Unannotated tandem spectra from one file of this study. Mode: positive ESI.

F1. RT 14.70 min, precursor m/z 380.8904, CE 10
{"mz": 120.0808, "int": 31}, {"mz": 121.0840, "int": 2}, {"mz": 205.0858, "int": 3}, {"mz": 267.1493, "int": 13}, {"mz": 268.1523, "int": 1}, {"mz": 295.1442, "int": 7}, {"mz": 296.1472, "int": 2}, {"mz": 315.8852, "int": 1}, {"mz": 316.9856, "int": 8}, {"mz": 334.8977, "int": 1}, {"mz": 334.9960, "int": 12}, {"mz": 338.9006, "int": 1}, {"mz": 340.0020, "int": 1}, {"mz": 340.2170, "int": 2}, {"mz": 340.3571, "int": 1}, {"mz": 340.8638, "int": 1}, {"mz": 350.2295, "int": 1}, {"mz": 357.0173, "int": 1}, {"mz": 357.9111, "int": 1}, {"mz": 357.9902, "int": 1}, {"mz": 358.0127, "int": 1}, {"mz": 380.8903, "int": 100}

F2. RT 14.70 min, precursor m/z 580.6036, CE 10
{"mz": 580.3542, "int": 1}, {"mz": 580.6028, "int": 100}, {"mz": 580.9370, "int": 86}

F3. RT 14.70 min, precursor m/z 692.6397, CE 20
{"mz": 60.0447, "int": 5}, {"mz": 126.0551, "int": 3}, {"mz": 154.0500, "int": 7}, {"mz": 156.0768, "int": 5}, {"mz": 171.0765, "int": 9}, {"mz": 173.0923, "int": 3}, {"mz": 189.0871, "int": 66}, {"mz": 190.0907, "int": 4}, {"mz": 201.0870, "int": 8}, {"mz": 217.0819, "int": 100}, {"mz": 218.0856, "int": 8}, {"mz": 288.1191, "int": 22}, {"mz": 289.1220, "int": 2}, {"mz": 316.1138, "int": 3}, {"mz": 417.1616, "int": 6}

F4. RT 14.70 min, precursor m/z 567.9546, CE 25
{"mz": 60.0425, "int": 23}, {"mz": 70.0632, "int": 6}, {"mz": 72.0788, "int": 5}, {"mz": 86.0946, "int": 89}, {"mz": 87.0977, "int": 3}, {"mz": 88.0373, "int": 5}, {"mz": 101.0690, "int": 7}, {"mz": 106.0481, "int": 100}, {"mz": 107.0513, "int": 4}, {"mz": 115.0846, "int": 2}, {"mz": 129.0640, "int": 8}, {"mz": 155.0798, "int": 7}, {"mz": 183.0748, "int": 12}, {"mz": 212.1014, "int": 10}, {"mz": 219.1325, "int": 24}, {"mz": 240.0965, "int": 8}, {"mz": 283.1388, "int": 63}, {"mz": 284.1420, "int": 10}, {"mz": 311.1340, "int": 96}, {"mz": 312.1374, "int": 12}, {"mz": 354.1762, "int": 4}, {"mz": 382.1711, "int": 22}, {"mz": 383.1747, "int": 4}, {"mz": 472.2767, "int": 4}, {"mz": 550.1239, "int": 3}, {"mz": 561.9506, "int": 6}, {"mz": 562.2850, "int": 6}, {"mz": 562.6178, "int": 4}

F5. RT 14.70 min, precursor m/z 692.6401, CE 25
{"mz": 60.0448, "int": 10}, {"mz": 84.0811, "int": 2}, {"mz": 86.0968, "int": 5}, {"mz": 102.0553, "int": 5}, {"mz": 110.0717, "int": 3}, {"mz": 126.0554, "int": 7}, {"mz": 129.1024, "int": 2}, {"mz": 144.0658, "int": 2}, {"mz": 154.0502, "int": 15}, {"mz": 156.0771, "int": 14}, {"mz": 171.0767, "int": 15}, {"mz": 173.0923, "int": 6}, {"mz": 189.0873, "int": 80}, {"mz": 190.0910, "int": 5}, {"mz": 199.0718, "int": 3}, {"mz": 201.0872, "int": 12}, {"mz": 217.0822, "int": 100}, {"mz": 218.0857, "int": 7}, {"mz": 270.1086, "int": 3}, {"mz": 284.1718, "int": 2}, {"mz": 288.1193, "int": 22}, {"mz": 289.1224, "int": 2}, {"mz": 316.1143, "int": 7}, {"mz": 385.1350, "int": 2}, {"mz": 417.1615, "int": 3}, {"mz": 431.2069, "int": 2}, {"mz": 498.2191, "int": 2}

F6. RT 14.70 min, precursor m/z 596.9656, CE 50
{"mz": 60.0423, "int": 100}, {"mz": 70.0631, "int": 90}, {"mz": 72.0787, "int": 41}, {"mz": 80.9457, "int": 7}, {"mz": 86.0944, "int": 73}, {"mz": 88.0371, "int": 9}, {"mz": 101.0690, "int": 17}, {"mz": 106.0479, "int": 52}, {"mz": 112.0850, "int": 22}, {"mz": 115.0847, "int": 24}, {"mz": 120.0788, "int": 21}, {"mz": 129.0638, "int": 13}, {"mz": 145.0588, "int": 7}, {"mz": 155.0797, "int": 51}, {"mz": 157.0590, "int": 14}, {"mz": 175.0695, "int": 19}, {"mz": 183.0746, "int": 41}, {"mz": 193.0801, "int": 20}, {"mz": 212.1015, "int": 17}, {"mz": 226.1534, "int": 14}, {"mz": 227.1122, "int": 7}, {"mz": 240.0961, "int": 7}, {"mz": 254.1481, "int": 9}, {"mz": 283.1388, "int": 36}, {"mz": 284.1344, "int": 8}, {"mz": 287.1491, "int": 7}, {"mz": 311.1335, "int": 31}, {"mz": 382.1706, "int": 7}

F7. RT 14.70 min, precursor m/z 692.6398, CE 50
{"mz": 56.0499, "int": 20}, {"mz": 60.0448, "int": 47}, {"mz": 84.0447, "int": 36}, {"mz": 84.0811, "int": 27}, {"mz": 86.0968, "int": 100}, {"mz": 87.0556, "int": 13}, {"mz": 102.0553, "int": 54}, {"mz": 110.0716, "int": 54}, {"mz": 120.0810, "int": 35}, {"mz": 126.0552, "int": 69}, {"mz": 129.1025, "int": 44}, {"mz": 136.0759, "int": 14}, {"mz": 144.0658, "int": 18}, {"mz": 154.0501, "int": 38}, {"mz": 155.0818, "int": 15}, {"mz": 156.0770, "int": 72}, {"mz": 159.0766, "int": 18}, {"mz": 171.0767, "int": 32}, {"mz": 173.0923, "int": 29}, {"mz": 173.1287, "int": 22}, {"mz": 187.0717, "int": 19}, {"mz": 189.0872, "int": 91}, {"mz": 201.0872, "int": 22}, {"mz": 201.1235, "int": 12}, {"mz": 212.1396, "int": 14}, {"mz": 217.0821, "int": 57}, {"mz": 256.0929, "int": 20}, {"mz": 316.1138, "int": 13}

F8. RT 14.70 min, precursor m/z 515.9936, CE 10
{"mz": 86.0960, "int": 1}, {"mz": 475.2366, "int": 1}, {"mz": 515.9931, "int": 100}

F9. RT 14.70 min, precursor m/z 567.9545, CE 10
{"mz": 60.0420, "int": 1}, {"mz": 86.0941, "int": 4}, {"mz": 106.0478, "int": 29}, {"mz": 219.1323, "int": 9}, {"mz": 220.1350, "int": 1}, {"mz": 283.1384, "int": 1}, {"mz": 311.1333, "int": 6}, {"mz": 382.1710, "int": 9}, {"mz": 383.1736, "int": 1}, {"mz": 464.2078, "int": 2}, {"mz": 472.2767, "int": 2}, {"mz": 507.2645, "int": 2}, {"mz": 507.5972, "int": 2}, {"mz": 532.9396, "int": 13}, {"mz": 533.2742, "int": 11}, {"mz": 533.6082, "int": 3}, {"mz": 533.9424, "int": 1}, {"mz": 561.9506, "int": 14}, {"mz": 562.2832, "int": 16}, {"mz": 562.6176, "int": 9}, {"mz": 562.9494, "int": 3}, {"mz": 567.9538, "int": 100}

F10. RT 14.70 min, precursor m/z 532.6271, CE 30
{"mz": 69.0701, "int": 3}, {"mz": 70.0655, "int": 39}, {"mz": 74.0603, "int": 4}, {"mz": 84.0447, "int": 2}, {"mz": 86.0968, "int": 100}, {"mz": 87.1000, "int": 5}, {"mz": 102.0549, "int": 3}, {"mz": 110.0715, "int": 3}, {"mz": 115.0868, "int": 3}, {"mz": 120.0810, "int": 7}, {"mz": 129.1024, "int": 5}, {"mz": 132.1022, "int": 52}, {"mz": 133.1053, "int": 3}, {"mz": 136.0759, "int": 26}, {"mz": 183.1496, "int": 8}, {"mz": 211.1447, "int": 4}, {"mz": 240.1347, "int": 3}, {"mz": 245.1860, "int": 2}, {"mz": 266.9585, "int": 3}, {"mz": 283.1441, "int": 25}, {"mz": 284.1479, "int": 5}, {"mz": 311.1390, "int": 13}, {"mz": 312.1428, "int": 3}, {"mz": 413.2661, "int": 2}, {"mz": 440.1812, "int": 3}

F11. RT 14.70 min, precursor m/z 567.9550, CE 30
{"mz": 60.0424, "int": 28}, {"mz": 70.0631, "int": 13}, {"mz": 72.0786, "int": 10}, {"mz": 86.0945, "int": 100}, {"mz": 87.0977, "int": 4}, {"mz": 88.0372, "int": 6}, {"mz": 101.0690, "int": 13}, {"mz": 106.0480, "int": 89}, {"mz": 115.0845, "int": 3}, {"mz": 129.0638, "int": 9}, {"mz": 155.0797, "int": 12}, {"mz": 178.2290, "int": 2}, {"mz": 183.0751, "int": 21}, {"mz": 200.1013, "int": 3}, {"mz": 212.1014, "int": 14}, {"mz": 219.1325, "int": 22}, {"mz": 240.0962, "int": 12}, {"mz": 254.1483, "int": 5}, {"mz": 283.1388, "int": 65}, {"mz": 284.1413, "int": 5}, {"mz": 311.1339, "int": 82}, {"mz": 312.1369, "int": 10}, {"mz": 382.1711, "int": 12}

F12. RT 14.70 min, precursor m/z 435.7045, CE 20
{"mz": 80.9462, "int": 5}, {"mz": 84.0429, "int": 13}, {"mz": 89.0582, "int": 4}, {"mz": 101.0693, "int": 11}, {"mz": 129.0645, "int": 8}, {"mz": 135.0016, "int": 5}, {"mz": 145.1209, "int": 10}, {"mz": 155.0804, "int": 100}, {"mz": 156.0835, "int": 8}, {"mz": 163.1317, "int": 16}, {"mz": 178.2309, "int": 2}, {"mz": 183.0753, "int": 71}, {"mz": 212.1021, "int": 6}, {"mz": 255.1583, "int": 5}, {"mz": 283.1396, "int": 15}, {"mz": 288.9209, "int": 8}, {"mz": 311.1341, "int": 10}, {"mz": 317.1952, "int": 16}, {"mz": 366.9234, "int": 16}, {"mz": 376.9731, "int": 9}, {"mz": 390.1873, "int": 2}, {"mz": 390.4380, "int": 8}, {"mz": 394.9176, "int": 18}, {"mz": 407.9459, "int": 10}, {"mz": 408.1977, "int": 14}, {"mz": 408.4481, "int": 7}, {"mz": 431.2021, "int": 14}

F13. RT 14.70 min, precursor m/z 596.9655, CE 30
{"mz": 60.0423, "int": 71}, {"mz": 70.0630, "int": 6}, {"mz": 72.0787, "int": 8}, {"mz": 86.0944, "int": 56}, {"mz": 101.0688, "int": 8}, {"mz": 106.0480, "int": 100}, {"mz": 129.0639, "int": 7}, {"mz": 155.0795, "int": 8}, {"mz": 157.0589, "int": 37}, {"mz": 175.0695, "int": 33}, {"mz": 183.0745, "int": 15}, {"mz": 193.0802, "int": 88}, {"mz": 201.1216, "int": 11}, {"mz": 212.1013, "int": 8}, {"mz": 240.0965, "int": 9}, {"mz": 283.1388, "int": 52}, {"mz": 284.1413, "int": 6}, {"mz": 311.1338, "int": 65}, {"mz": 312.1363, "int": 7}, {"mz": 382.1707, "int": 9}

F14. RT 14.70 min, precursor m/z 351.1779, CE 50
{"mz": 70.0652, "int": 4}, {"mz": 72.0809, "int": 3}, {"mz": 100.1121, "int": 2}, {"mz": 193.0835, "int": 4}, {"mz": 255.1354, "int": 93}, {"mz": 256.1388, "int": 10}, {"mz": 273.1461, "int": 7}, {"mz": 303.1565, "int": 100}, {"mz": 304.1599, "int": 11}, {"mz": 351.1773, "int": 4}

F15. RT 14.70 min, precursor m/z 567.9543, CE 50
{"mz": 60.0423, "int": 38}, {"mz": 70.0631, "int": 100}, {"mz": 72.0787, "int": 47}, {"mz": 80.9457, "int": 6}, {"mz": 84.0421, "int": 7}, {"mz": 86.0944, "int": 100}, {"mz": 88.0371, "int": 5}, {"mz": 101.0690, "int": 22}, {"mz": 104.0506, "int": 7}, {"mz": 106.0479, "int": 32}, {"mz": 112.0850, "int": 26}, {"mz": 115.0846, "int": 27}, {"mz": 120.0789, "int": 23}, {"mz": 127.0845, "int": 8}, {"mz": 129.0639, "int": 19}, {"mz": 145.0589, "int": 9}, {"mz": 155.0797, "int": 56}, {"mz": 183.0747, "int": 46}, {"mz": 212.1017, "int": 18}, {"mz": 226.1533, "int": 12}, {"mz": 227.1123, "int": 11}, {"mz": 240.0960, "int": 6}, {"mz": 254.1481, "int": 16}, {"mz": 283.1387, "int": 26}, {"mz": 284.1341, "int": 8}, {"mz": 287.1486, "int": 8}, {"mz": 311.1332, "int": 22}, {"mz": 382.1711, "int": 6}

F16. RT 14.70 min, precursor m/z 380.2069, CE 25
{"mz": 60.0808, "int": 13}, {"mz": 70.0650, "int": 16}, {"mz": 85.0284, "int": 16}, {"mz": 120.0807, "int": 100}, {"mz": 121.0841, "int": 4}, {"mz": 129.1022, "int": 7}, {"mz": 144.1019, "int": 3}, {"mz": 145.1010, "int": 3}, {"mz": 173.0960, "int": 4}, {"mz": 191.1067, "int": 6}, {"mz": 267.1492, "int": 9}, {"mz": 275.1278, "int": 69}, {"mz": 276.1311, "int": 6}, {"mz": 380.2069, "int": 63}

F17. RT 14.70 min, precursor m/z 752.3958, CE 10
{"mz": 75.0796, "int": 1}, {"mz": 104.0009, "int": 1}, {"mz": 204.8163, "int": 1}, {"mz": 213.2474, "int": 1}, {"mz": 241.2011, "int": 1}, {"mz": 249.1725, "int": 1}, {"mz": 304.3100, "int": 1}, {"mz": 335.1790, "int": 1}, {"mz": 451.4109, "int": 1}, {"mz": 752.3945, "int": 100}

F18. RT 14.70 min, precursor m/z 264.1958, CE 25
{"mz": 58.0652, "int": 100}

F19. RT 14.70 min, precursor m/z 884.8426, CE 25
{"mz": 60.0445, "int": 4}, {"mz": 70.0653, "int": 43}, {"mz": 72.0809, "int": 5}, {"mz": 115.0502, "int": 4}, {"mz": 136.0757, "int": 57}, {"mz": 137.0790, "int": 5}, {"mz": 145.0609, "int": 7}, {"mz": 165.0547, "int": 22}, {"mz": 172.0719, "int": 6}, {"mz": 182.0812, "int": 100}, {"mz": 183.0848, "int": 9}, {"mz": 193.0972, "int": 17}, {"mz": 202.0823, "int": 8}, {"mz": 231.1091, "int": 3}, {"mz": 239.1027, "int": 61}, {"mz": 240.1067, "int": 7}, {"mz": 240.1343, "int": 4}, {"mz": 259.1037, "int": 19}, {"mz": 296.1242, "int": 17}, {"mz": 335.1349, "int": 5}, {"mz": 353.1454, "int": 14}, {"mz": 422.1671, "int": 5}, {"mz": 440.1777, "int": 24}, {"mz": 441.1800, "int": 4}, {"mz": 880.8345, "int": 3}, {"mz": 881.0355, "int": 4}, {"mz": 881.2372, "int": 4}, {"mz": 881.4379, "int": 5}

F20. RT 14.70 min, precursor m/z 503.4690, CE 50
{"mz": 56.0497, "int": 9}, {"mz": 60.0447, "int": 15}, {"mz": 70.0654, "int": 41}, {"mz": 84.0447, "int": 100}, {"mz": 84.0811, "int": 83}, {"mz": 85.0843, "int": 5}, {"mz": 86.0967, "int": 47}, {"mz": 102.0552, "int": 46}, {"mz": 110.0717, "int": 14}, {"mz": 112.0872, "int": 12}, {"mz": 115.0867, "int": 10}, {"mz": 129.1024, "int": 82}, {"mz": 130.0500, "int": 13}, {"mz": 130.1056, "int": 6}, {"mz": 147.0764, "int": 6}, {"mz": 158.0924, "int": 10}, {"mz": 167.0817, "int": 18}, {"mz": 173.0921, "int": 6}, {"mz": 175.1191, "int": 8}, {"mz": 197.1286, "int": 9}, {"mz": 201.0872, "int": 5}, {"mz": 211.1192, "int": 7}, {"mz": 215.1392, "int": 5}, {"mz": 253.1661, "int": 12}, {"mz": 286.1514, "int": 11}, {"mz": 288.2027, "int": 9}, {"mz": 303.1775, "int": 5}, {"mz": 416.2623, "int": 9}

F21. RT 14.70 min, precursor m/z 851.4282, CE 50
{"mz": 70.0638, "int": 100}, {"mz": 72.0794, "int": 34}, {"mz": 86.0951, "int": 34}, {"mz": 95.0590, "int": 5}, {"mz": 101.0696, "int": 8}, {"mz": 104.0515, "int": 7}, {"mz": 112.0856, "int": 23}, {"mz": 113.0696, "int": 6}, {"mz": 115.0853, "int": 22}, {"mz": 120.0795, "int": 23}, {"mz": 127.0853, "int": 9}, {"mz": 129.0645, "int": 9}, {"mz": 145.0595, "int": 6}, {"mz": 155.0803, "int": 53}, {"mz": 183.0752, "int": 33}, {"mz": 212.1019, "int": 14}, {"mz": 226.1539, "int": 7}, {"mz": 227.1128, "int": 10}, {"mz": 234.1226, "int": 6}, {"mz": 240.0967, "int": 6}, {"mz": 246.0896, "int": 5}, {"mz": 254.1488, "int": 14}, {"mz": 283.1390, "int": 25}, {"mz": 284.1333, "int": 9}, {"mz": 287.1494, "int": 6}, {"mz": 311.1340, "int": 27}, {"mz": 355.1714, "int": 5}, {"mz": 382.1713, "int": 8}

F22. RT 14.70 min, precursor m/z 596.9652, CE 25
{"mz": 60.0424, "int": 59}, {"mz": 86.0944, "int": 43}, {"mz": 88.0371, "int": 5}, {"mz": 106.0480, "int": 93}, {"mz": 107.0512, "int": 4}, {"mz": 157.0589, "int": 36}, {"mz": 173.1265, "int": 4}, {"mz": 175.0695, "int": 32}, {"mz": 183.0751, "int": 5}, {"mz": 193.0803, "int": 100}, {"mz": 201.1215, "int": 11}, {"mz": 240.0963, "int": 5}, {"mz": 283.1387, "int": 38}, {"mz": 284.1418, "int": 5}, {"mz": 306.1653, "int": 4}, {"mz": 311.1337, "int": 72}, {"mz": 312.1367, "int": 9}, {"mz": 382.1711, "int": 18}, {"mz": 383.1734, "int": 4}, {"mz": 524.2688, "int": 5}, {"mz": 561.9517, "int": 5}, {"mz": 584.9563, "int": 10}, {"mz": 585.2913, "int": 9}, {"mz": 585.6267, "int": 6}, {"mz": 588.2361, "int": 4}, {"mz": 590.9617, "int": 7}, {"mz": 591.2943, "int": 7}

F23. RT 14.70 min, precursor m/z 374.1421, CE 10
{"mz": 198.1100, "int": 15}, {"mz": 199.1132, "int": 1}, {"mz": 288.9558, "int": 1}, {"mz": 356.2358, "int": 1}, {"mz": 374.1420, "int": 100}

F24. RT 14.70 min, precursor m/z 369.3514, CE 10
{"mz": 135.9384, "int": 1}, {"mz": 161.1322, "int": 2}, {"mz": 177.0543, "int": 2}, {"mz": 220.9341, "int": 3}, {"mz": 227.1276, "int": 3}, {"mz": 304.8583, "int": 2}, {"mz": 322.8687, "int": 5}, {"mz": 345.8795, "int": 2}, {"mz": 345.9901, "int": 1}, {"mz": 369.3515, "int": 100}

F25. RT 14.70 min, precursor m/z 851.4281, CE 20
{"mz": 472.2755, "int": 1}, {"mz": 851.4274, "int": 100}

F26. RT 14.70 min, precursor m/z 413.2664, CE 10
{"mz": 271.1539, "int": 1}, {"mz": 349.8558, "int": 1}, {"mz": 397.2950, "int": 2}, {"mz": 413.2661, "int": 100}

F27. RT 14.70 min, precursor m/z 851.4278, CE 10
{"mz": 851.4272, "int": 100}

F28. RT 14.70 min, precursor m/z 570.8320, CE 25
{"mz": 86.0959, "int": 2}, {"mz": 120.0803, "int": 31}, {"mz": 121.0838, "int": 2}, {"mz": 226.1546, "int": 3}, {"mz": 267.1488, "int": 41}, {"mz": 268.1521, "int": 6}, {"mz": 295.1437, "int": 72}, {"mz": 296.1471, "int": 12}, {"mz": 301.7026, "int": 2}, {"mz": 350.2287, "int": 15}, {"mz": 350.7304, "int": 5}, {"mz": 397.1905, "int": 3}, {"mz": 423.7630, "int": 37}, {"mz": 424.2645, "int": 15}, {"mz": 424.7659, "int": 3}, {"mz": 442.2122, "int": 8}, {"mz": 443.2151, "int": 2}, {"mz": 455.7504, "int": 2}, {"mz": 474.3035, "int": 4}, {"mz": 497.2974, "int": 5}, {"mz": 497.7982, "int": 3}, {"mz": 521.2970, "int": 2}, {"mz": 521.7997, "int": 2}, {"mz": 570.8316, "int": 100}

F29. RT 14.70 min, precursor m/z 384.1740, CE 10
{"mz": 253.0791, "int": 1}, {"mz": 384.1739, "int": 100}

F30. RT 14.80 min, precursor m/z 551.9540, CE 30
{"mz": 70.0654, "int": 24}, {"mz": 84.0446, "int": 53}, {"mz": 84.0810, "int": 24}, {"mz": 86.0966, "int": 92}, {"mz": 101.0711, "int": 37}, {"mz": 102.0551, "int": 16}, {"mz": 110.0715, "int": 9}, {"mz": 129.0660, "int": 13}, {"mz": 129.1024, "int": 45}, {"mz": 141.0659, "int": 9}, {"mz": 171.1128, "int": 5}, {"mz": 183.1493, "int": 8}, {"mz": 197.1286, "int": 100}, {"mz": 198.1322, "int": 10}, {"mz": 215.1391, "int": 25}, {"mz": 225.1235, "int": 18}, {"mz": 240.1343, "int": 10}, {"mz": 241.0819, "int": 7}, {"mz": 242.1501, "int": 6}, {"mz": 246.1561, "int": 10}, {"mz": 258.1086, "int": 5}, {"mz": 332.6634, "int": 10}, {"mz": 353.1818, "int": 13}, {"mz": 375.8597, "int": 7}, {"mz": 397.1914, "int": 15}, {"mz": 458.2174, "int": 10}, {"mz": 490.2168, "int": 11}, {"mz": 490.7187, "int": 5}

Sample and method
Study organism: Homo sapiens
Project: Recurrent unidentified spectra of human plasma (consensus spectra)
